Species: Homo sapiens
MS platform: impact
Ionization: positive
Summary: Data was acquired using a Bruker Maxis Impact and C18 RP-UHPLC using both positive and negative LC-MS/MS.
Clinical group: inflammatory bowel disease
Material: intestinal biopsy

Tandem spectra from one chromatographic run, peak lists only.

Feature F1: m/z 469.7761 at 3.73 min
over 50%: 133.084, 177.112, 89.059
10 to 50%: 144.075, 251.079, 447.232, 174.073, 240.113, 196.081, 277.096, 233.067, 447.729, 321.117, 218.097

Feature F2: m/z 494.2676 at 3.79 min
over 50%: 494.268
10 to 50%: 491.258
up to 10%: 491.758, 177.113, 492.253, 133.086, 144.074, 233.070, 166.085, 262.124, 492.766

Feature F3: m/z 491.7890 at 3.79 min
over 50%: 133.087, 144.079, 177.109
10 to 50%: 251.080, 166.090

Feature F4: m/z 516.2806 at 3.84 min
over 50%: 516.280
10 to 50%: 89.060, 513.269
up to 10%: 133.085, 513.774, 177.110, 124.079, 144.075, 102.072, 514.277

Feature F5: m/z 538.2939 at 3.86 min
over 50%: 538.294
up to 10%: 535.285, 535.786, 536.288, 133.084, 177.109, 89.058, 144.076, 166.087, 536.792, 240.109, 221.138

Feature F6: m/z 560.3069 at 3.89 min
over 50%: 560.307
up to 10%: 557.298, 557.800, 133.084, 144.076, 177.111, 89.060, 558.300, 166.089, 221.136, 558.802, 188.102, 129.100, 535.292

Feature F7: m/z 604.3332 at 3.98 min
over 50%: 604.333
up to 10%: 601.326, 133.084, 601.825, 166.090, 89.061, 144.076, 602.323, 177.112, 221.138, 120.080, 129.100, 136.075, 134.088

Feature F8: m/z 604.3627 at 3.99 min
over 50%: 133.085, 89.059
10 to 50%: 177.110, 124.080, 102.067, 80.054, 155.098, 601.324, 146.094
up to 10%: 134.088, 73.028, 58.044, 120.078, 129.101

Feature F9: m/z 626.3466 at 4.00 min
over 50%: 626.346, 623.029
10 to 50%: 624.030
up to 10%: 623.339, 541.007, 144.077, 133.085, 622.024, 177.111, 623.839, 624.339, 559.019, 540.005

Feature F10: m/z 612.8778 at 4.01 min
over 50%: 133.084, 89.059
10 to 50%: 177.110, 144.076, 166.089, 124.080, 221.136, 102.066, 188.102, 120.081
up to 10%: 80.054, 129.100, 283.174, 131.068

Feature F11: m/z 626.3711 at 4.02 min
over 50%: 623.029
10 to 50%: 624.031, 133.085, 541.006
up to 10%: 89.060, 622.027, 177.111, 124.080, 102.067, 559.013, 542.008

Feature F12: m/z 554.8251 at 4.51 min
over 50%: 133.085, 89.059
10 to 50%: 102.067, 124.079, 177.110, 80.054, 146.092, 73.029, 87.044
up to 10%: 144.077, 134.089, 166.090, 155.098, 58.043

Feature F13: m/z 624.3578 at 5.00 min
over 50%: 622.026
10 to 50%: 540.004
up to 10%: 477.986, 558.013, 133.085

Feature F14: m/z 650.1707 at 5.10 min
over 50%: 133.084, 89.059, 177.111, 102.067, 124.080
10 to 50%: 146.093, 73.029, 144.077, 87.044, 80.054, 166.091, 168.105, 188.100, 221.138

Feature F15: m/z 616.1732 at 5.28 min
over 50%: 616.173
10 to 50%: 557.161, 558.163
up to 10%: 540.001, 614.178, 475.991, 558.013, 477.991, 555.165, 393.969, 351.956, 455.985, 498.148, 177.110

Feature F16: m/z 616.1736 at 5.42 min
over 50%: 616.175, 540.004
10 to 50%: 557.163, 558.013, 477.988, 133.085, 558.164, 89.058, 393.969, 475.992, 177.112, 457.988, 413.981, 331.949

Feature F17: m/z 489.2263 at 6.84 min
over 50%: 487.359
10 to 50%: 186.966, 475.212, 357.229
up to 10%: 433.206, 242.994, 204.979, 168.960

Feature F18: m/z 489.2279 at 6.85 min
over 50%: 487.358
10 to 50%: 186.967, 168.955, 475.213, 339.219
up to 10%: 242.992, 320.331, 150.947, 204.979

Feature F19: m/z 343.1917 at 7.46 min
over 50%: 343.192
up to 10%: 229.072, 281.106, 128.985, 189.049, 241.071, 171.030, 146.993, 71.952, 123.011, 105.001

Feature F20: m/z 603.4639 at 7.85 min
over 50%: 339.219
10 to 50%: 357.229, 340.222, 321.210
up to 10%: 358.235

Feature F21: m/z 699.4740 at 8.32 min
over 50%: 699.473
up to 10%: 505.333, 447.287

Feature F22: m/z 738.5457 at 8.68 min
over 50%: 738.545
10 to 50%: 184.072
up to 10%: 185.078

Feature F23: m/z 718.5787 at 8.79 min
over 50%: 538.518, 184.072
10 to 50%: 264.267, 539.521, 556.526, 284.293, 266.282, 272.258, 520.504, 557.530, 282.279, 252.266
up to 10%: 518.490, 265.271

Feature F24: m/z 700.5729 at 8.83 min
over 50%: 264.268
10 to 50%: 184.072, 265.269, 282.278, 520.509
up to 10%: 502.492, 252.268, 682.560, 503.505, 521.499, 283.281, 253.270

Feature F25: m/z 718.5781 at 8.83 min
over 50%: 184.072, 264.267
10 to 50%: 538.518, 539.519, 556.525, 252.267, 284.293, 536.502, 518.492, 265.268
up to 10%: 557.530, 266.280, 520.502, 272.260

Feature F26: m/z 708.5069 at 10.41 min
over 50%: 607.390, 663.449, 495.263, 551.327
10 to 50%: 552.329, 608.391, 664.453, 496.267, 439.201
up to 10%: 609.392, 665.463, 497.274, 643.523, 644.526

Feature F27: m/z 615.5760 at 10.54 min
over 50%: 615.575
up to 10%: 614.540
